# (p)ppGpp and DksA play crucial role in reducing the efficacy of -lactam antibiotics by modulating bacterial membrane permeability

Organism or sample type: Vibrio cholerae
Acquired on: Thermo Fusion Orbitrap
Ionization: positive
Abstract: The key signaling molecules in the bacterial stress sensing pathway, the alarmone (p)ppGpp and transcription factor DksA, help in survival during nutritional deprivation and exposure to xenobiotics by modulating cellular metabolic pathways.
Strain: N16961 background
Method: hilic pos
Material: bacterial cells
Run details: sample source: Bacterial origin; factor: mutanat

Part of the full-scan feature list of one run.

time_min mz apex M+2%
0.13 750.3352 4.4e3 -
0.19 351.3299 5.4e3 -
0.19 102.0340 4.7e3 -
0.25 273.1100 5.5e3 -
0.25 973.1693 5.0e3 -
0.25 805.7342 4.9e3 -
0.28 262.1802 5.2e3 -
0.31 197.8733 5.3e3 -
0.31 294.9294 5.0e3 -
0.31 614.4498 4.3e3 -
0.34 434.3127 1.4e4 -
0.37 779.8492 4.7e3 -
0.37 107.0856 4.3e3 -
0.40 360.7352 5.1e3 -
0.43 342.6831 5.4e3 -
0.43 827.6243 4.4e3 -
0.43 86.0602 4.3e3 -
0.46 142.0350 5.2e3 -
0.46 436.6341 5.0e3 -
0.49 928.3527 5.2e3 -
0.55 555.5568 6.2e3 -
0.55 189.8900 5.8e3 -
0.55 659.4399 4.6e3 -
0.58 451.1730 5.3e3 -
0.60 218.1540 4.8e3 -
0.60 144.1384 4.4e3 -
0.60 178.1226 4.3e3 -
0.63 819.3630 5.5e3 -
0.63 133.0860 5.4e3 -
0.63 553.3689 5.1e3 -
0.63 364.3422 5.0e3 -
0.63 860.5338 4.9e3 -
0.66 273.1100 5.9e3 -
0.66 510.3276 5.5e3 -
0.66 953.2007 5.1e3 -
0.66 304.2999 4.9e3 -
0.66 399.2508 4.4e3 -
0.69 706.3536 5.1e3 -
0.69 962.2224 5.0e3 -
0.69 200.0230 4.9e3 -
0.69 524.5431 4.3e3 -
0.72 988.1077 6.2e3 -
0.72 538.1628 5.8e3 -
0.72 269.2112 5.3e3 -
0.72 849.5903 5.2e3 -
0.75 493.6037 7.6e3 -
0.75 400.6416 5.4e3 -
0.75 141.9129 5.2e3 -
0.75 343.2246 4.5e3 -
0.78 611.1850 6.3e3 -
0.78 955.1981 5.4e3 -
0.78 818.6752 5.2e3 -
0.78 267.1720 4.8e3 -
0.78 124.9227 4.6e3 -
0.81 473.2648 7.7e3 -
0.81 447.2421 4.9e3 -
0.81 760.2201 4.6e3 -
0.81 72.0809 4.5e3 -
0.81 113.0598 4.4e3 -
0.87 663.4537 5.1e4 -
0.87 112.0506 5.6e3 -
0.90 401.1524 6.9e4 -
0.90 387.1367 5.5e4 -
0.90 327.1004 5.3e4 -
0.90 465.2286 3.9e4 -
0.90 387.1005 3.7e4 -
0.90 373.1210 2.5e4 -
0.90 563.2074 2.4e4 -
0.90 491.2927 8.8e3 -
0.93 592.3725 5.9e4 -
0.93 408.3685 5.9e4 -
0.93 509.2547 4.8e4 -
0.93 357.2402 4.0e4 -
0.93 676.4912 4.0e4 -
0.93 576.3778 3.9e4 -
0.93 401.2666 3.6e4 -
0.93 672.3426 3.6e4 -
0.93 750.1886 3.4e4 -
0.93 406.2337 3.3e4 -
0.93 678.5074 3.1e4 -
0.93 519.1793 2.8e4 -
0.93 540.4470 2.8e4 -
0.93 553.2810 2.7e4 -
0.93 443.3052 2.7e4 -
0.93 704.5226 2.6e4 -
0.93 664.4300 2.4e4 -
0.93 375.0794 2.1e4 -
0.93 457.3210 2.0e4 -
0.93 569.2757 2.0e4 -
0.93 320.2877 1.8e4 -
0.93 770.4735 1.7e4 -
0.93 708.5166 1.7e4 -
0.93 567.3081 1.2e4 -
0.93 547.2108 1.1e4 -
0.96 778.5596 5.1e4 -
0.96 779.5551 4.8e4 -
0.96 539.2763 3.4e4 -
0.96 636.3989 3.3e4 -
0.96 706.5022 2.8e4 -
0.96 732.5179 2.7e4 -
0.96 680.4250 2.5e4 -
0.96 577.5199 2.0e4 -
0.96 495.2506 8.6e3 -
0.99 733.4423 6.7e4 -
0.99 684.4812 6.7e4 -
0.99 743.4837 5.6e4 -
0.99 695.4867 5.2e4 -
0.99 724.5121 5.0e4 -
0.99 771.4801 4.8e4 -
0.99 762.5277 4.5e4 -
0.99 741.4672 4.0e4 -
0.99 519.4409 3.7e4 -
0.99 762.4588 2.7e4 -
0.99 311.2581 2.4e4 -
0.99 578.5237 1.7e4 -
0.99 573.4879 1.3e4 -
1.02 797.4135 3.9e4 -
1.02 795.3977 3.3e4 -
1.02 709.4646 1.7e4 -
1.08 364.3417 5.8e4 -
1.08 98.4461 5.5e4 -
1.08 430.2095 5.4e4 -
1.08 390.2394 4.7e4 -
1.08 347.3153 3.1e4 -
1.11 445.2927 6.5e4 -
1.11 513.2484 5.5e4 -
1.11 759.1820 3.8e4 -
1.11 411.2512 3.8e4 -
1.11 429.2972 3.0e4 -
1.11 780.5382 2.1e4 -
1.14 531.2587 6.9e4 -
1.14 489.3180 6.7e4 -
1.14 298.2742 6.6e4 -
1.14 329.1878 5.5e4 -
1.14 578.4151 2.8e4 -
1.17 725.5203 6.7e4 -
1.17 515.2636 6.3e4 -
1.17 681.4950 6.3e4 -
1.17 659.4809 5.1e4 -
1.17 645.4654 4.5e4 -
1.17 623.4529 3.7e4 -
1.17 256.2634 1.7e4 -
1.20 429.1908 6.8e4 -
1.20 297.1333 4.1e4 -
1.20 548.7280 3.9e4 -
1.20 533.7176 3.7e4 -
1.20 563.2653 3.6e4 -
1.20 813.5729 3.3e4 -
1.20 353.2223 3.1e4 -
1.20 320.2067 3.1e4 -
1.20 667.4792 2.8e4 -
1.20 269.1285 2.6e4 -
1.22 139.9147 6.6e4 -
1.22 788.5074 6.6e4 -
1.22 500.2981 5.9e4 -
1.22 577.7443 5.8e4 -
1.22 313.2738 5.7e4 -
1.22 636.4457 5.6e4 -
1.22 464.2280 4.7e4 -
1.22 563.0688 4.5e4 -
1.22 447.2506 4.4e4 -
1.22 597.7510 3.8e4 -
1.22 559.1836 3.8e4 -
1.22 240.8662 3.7e4 -
1.22 733.5189 3.7e4 -
1.22 755.5293 3.7e4 -
1.22 816.5383 3.6e4 -
1.22 568.4003 3.4e4 -
1.22 730.3797 3.1e4 -
1.22 123.0805 2.5e4 -
1.22 799.5576 2.0e4 -
1.25 621.7704 4.9e4 -
1.25 336.2016 4.6e4 -
1.25 651.1210 4.6e4 -
1.25 666.1313 4.0e4 -
1.25 357.1310 3.9e4 -
1.25 583.4101 3.8e4 -
1.25 505.3120 3.5e4 -
1.25 213.8472 3.0e4 -
1.25 314.7988 2.8e4 -
1.25 598.4199 2.3e4 -
1.25 287.7797 2.3e4 -
1.25 359.1460 1.6e4 -
1.25 115.0754 1.5e4 -
1.25 415.1733 1.3e4 -
1.25 113.1074 1.3e4 -
1.28 403.1729 3.7e4 -
1.28 703.4721 2.3e4 -
1.28 231.0994 2.0e4 -
1.31 181.0271 6.2e4 -
1.31 764.4029 5.7e4 -
1.31 733.4823 3.7e4 -
1.34 523.3321 5.6e4 -
1.34 763.4928 5.3e4 -
1.34 706.5028 5.2e4 -
1.34 585.3746 5.1e4 -
1.34 601.3699 3.5e4 -
1.34 244.1908 3.2e4 -
1.34 680.4854 3.2e4 -
1.34 748.5130 3.2e4 -
1.34 746.4968 2.9e4 -
1.34 318.1914 2.5e4 -
1.34 226.1801 1.6e4 -
1.37 736.4322 6.9e4 -
1.37 314.3419 6.6e4 -
1.37 242.2841 6.5e4 -
1.37 581.2398 6.1e4 -
1.37 496.3039 6.0e4 -
1.37 696.4373 6.0e4 -
1.37 726.8999 5.6e4 -
1.37 585.2881 5.2e4 -
1.37 528.1889 5.2e4 -
1.37 453.2096 5.0e4 -
1.37 748.9130 5.0e4 -
1.37 541.2621 5.0e4 -
1.37 530.2046 4.8e4 -
1.37 527.6609 4.7e4 -
1.37 625.2834 4.6e4 -
1.37 316.3209 4.6e4 -
1.37 629.3150 4.5e4 -
1.37 497.2357 4.5e4 -
1.37 421.7613 4.2e4 -
1.37 465.2858 4.2e4 -
1.37 472.2754 4.1e4 -
1.37 214.2529 4.1e4 -
1.37 401.2621 4.0e4 -
1.37 542.3361 3.8e4 -
1.37 669.3091 3.7e4 -
1.37 409.1833 3.6e4 -
1.37 379.2488 3.5e4 -
1.37 740.4629 3.2e4 -
1.37 782.4744 3.2e4 -
1.37 377.2334 3.2e4 -
1.37 557.0116 2.5e4 -
1.37 673.3402 2.3e4 -
1.37 770.9260 2.0e4 -
1.37 228.2322 1.7e4 -
1.40 283.1752 6.7e4 -
1.40 760.4608 5.7e4 -
1.40 572.8079 4.9e4 -
1.40 704.8865 4.4e4 -
1.40 186.2216 4.1e4 -
1.40 713.3360 3.6e4 -
1.40 242.2227 3.5e4 -
1.40 550.7947 3.4e4 -
1.40 238.2278 2.8e4 -
1.40 581.2566 2.5e4 -
1.43 239.1489 4.4e4 -
1.46 262.2377 6.7e4 -
1.46 604.3835 5.8e4 -
1.46 174.1601 5.5e4 -
1.46 511.3968 4.0e4 -
1.46 277.1048 3.9e4 -
1.46 470.3702 3.2e4 -
1.46 624.4806 2.7e4 -
1.46 165.0509 2.6e4 -
1.46 583.4542 2.6e4 -
1.46 362.2415 2.3e4 -
1.46 256.1754 2.3e4 -
1.46 475.3256 2.2e4 -
1.46 385.3174 2.0e4 -
1.46 588.4097 1.7e4 -
1.46 156.8453 1.6e4 -
1.46 357.2861 1.4e4 -
1.46 272.2333 1.1e4 -
1.46 200.0230 1.0e4 -
1.46 344.2658 8.5e3 -
1.49 181.0285 6.8e4 -
1.49 679.5116 5.3e4 -
1.49 195.1227 5.3e4 -
1.49 233.0786 4.6e4 -
1.49 260.7609 4.4e4 -
1.49 164.0931 3.4e4 -
1.49 234.9172 3.4e4 -
1.49 412.6206 3.2e4 -
1.49 396.6466 2.2e4 -
1.49 249.1574 2.0e4 -
1.49 158.0125 1.9e4 -
1.49 146.0812 1.7e4 -
1.49 194.1176 1.3e4 -
1.49 245.1860 1.2e4 -
1.49 717.4676 1.2e4 -
1.49 120.9663 1.1e4 -
1.49 562.4832 1.1e4 -
1.49 176.8753 1.1e4 -
1.49 280.0968 1.0e4 -
1.49 94.9297 1.0e4 -
1.49 620.4415 9.7e3 -
1.49 166.0863 9.2e3 -
1.49 255.2431 7.3e3 -
1.49 764.5439 6.8e3 -
1.49 304.7105 5.8e3 -
1.49 231.1815 5.7e3 -
1.52 114.8939 3.7e4 -
1.52 410.6233 3.0e4 -
1.52 173.1285 2.2e4 -
1.52 299.1984 2.2e4 -
1.52 792.5958 1.9e4 -
1.52 472.5765 1.4e4 -
1.52 396.8016 1.2e4 -
1.52 453.1674 1.1e4 -
1.52 634.4185 9.2e3 -
1.52 380.6406 7.8e3 -
1.52 473.2647 7.7e3 -
1.52 266.7530 6.6e3 -
1.52 192.1746 6.2e3 -
1.52 71.0857 6.0e3 -
1.55 189.0524 2.5e4 -
1.55 138.9383 2.5e4 -
1.55 124.0524 2.1e4 -
1.55 130.1591 2.0e4 -
1.55 158.8432 1.9e4 -
1.55 218.9433 1.8e4 -
1.55 138.0914 1.2e4 -
1.55 466.5845 1.2e4 -
1.55 378.6752 1.2e4 -
1.55 202.1074 1.1e4 -
1.55 482.5587 1.1e4 -
1.55 452.6077 1.0e4 -
1.55 528.5375 8.9e3 -
1.55 526.5406 7.7e3 -
1.55 178.0355 7.6e3 -
1.55 365.7072 7.5e3 -
1.55 692.3771 7.3e3 -
1.55 211.0843 7.1e3 -
1.55 247.2268 6.7e3 -
1.55 100.0758 5.6e3 -
1.55 172.8514 5.0e3 -
1.58 296.1354 3.6e4 -
1.58 394.6494 2.8e4 -
1.58 408.6261 2.2e4 -
1.58 202.2165 2.0e4 -
1.58 544.5118 1.7e4 -
1.58 392.6519 1.6e4 -
1.58 542.5141 1.6e4 -
1.58 151.0965 1.6e4 -
1.58 546.5090 1.3e4 -
1.58 446.2385 1.3e4 -
1.58 454.6050 1.1e4 -
1.58 143.1179 1.0e4 -
1.58 134.0813 9.8e3 -
1.58 548.5066 8.5e3 -
1.58 380.6724 8.1e3 -
1.58 186.1601 7.9e3 -
1.58 298.7258 7.7e3 -
1.58 616.4471 7.3e3 -
1.58 497.5982 7.2e3 -
1.58 490.5480 7.1e3 -
1.58 439.6397 7.0e3 -
1.58 284.8053 6.8e3 -
1.58 381.2174 6.5e3 -
1.58 556.2753 6.4e3 -
1.58 423.6658 6.3e3 -
1.58 324.7114 5.9e3 -
1.58 314.2173 5.8e3 -
1.58 306.2429 5.7e3 -
1.58 354.2258 5.3e3 -
1.58 116.0529 5.0e3 -
1.58 98.9189 5.0e3 -
1.61 192.1594 6.6e4 -
1.61 336.6907 5.4e4 -
1.61 262.7580 4.8e4 -
1.61 320.7168 3.4e4 -
1.61 318.7195 2.5e4 -
1.61 69.0449 2.5e4 -
1.61 468.5818 2.4e4 -
1.61 246.7841 2.3e4 -
1.61 484.5560 2.2e4 -
1.61 486.5530 2.1e4 -
1.61 116.8910 1.7e4 -
1.61 560.4859 1.4e4 -
1.61 271.1307 1.4e4 -
1.61 414.6180 1.3e4 -
1.61 488.5506 1.3e4 -
1.61 361.7124 1.2e4 -
1.61 297.2400 1.0e4 -
1.61 248.7813 9.9e3 -
1.61 236.9153 9.5e3 -
1.61 277.2651 9.5e3 -
1.61 220.9016 9.4e3 -
1.61 495.6009 8.3e3 -
1.61 513.5725 8.2e3 -
1.61 571.5308 8.1e3 -
1.61 170.8544 6.7e3 -
1.61 511.5749 6.6e3 -
1.61 304.7428 6.5e3 -
1.61 600.4728 6.4e3 -
1.61 436.2543 6.3e3 -
1.61 569.5336 5.5e3 -
1.61 376.6781 5.3e3 -
1.61 89.0598 5.1e3 -
1.64 334.6934 3.6e4 -
1.64 338.6880 3.4e4 -
1.64 470.5792 2.3e4 -
1.64 244.7869 2.2e4 -
1.64 264.7555 2.1e4 -
1.64 322.7139 2.1e4 -
1.64 213.8473 1.6e4 -
1.64 96.9219 1.5e4 -
1.64 363.7098 1.4e4 -
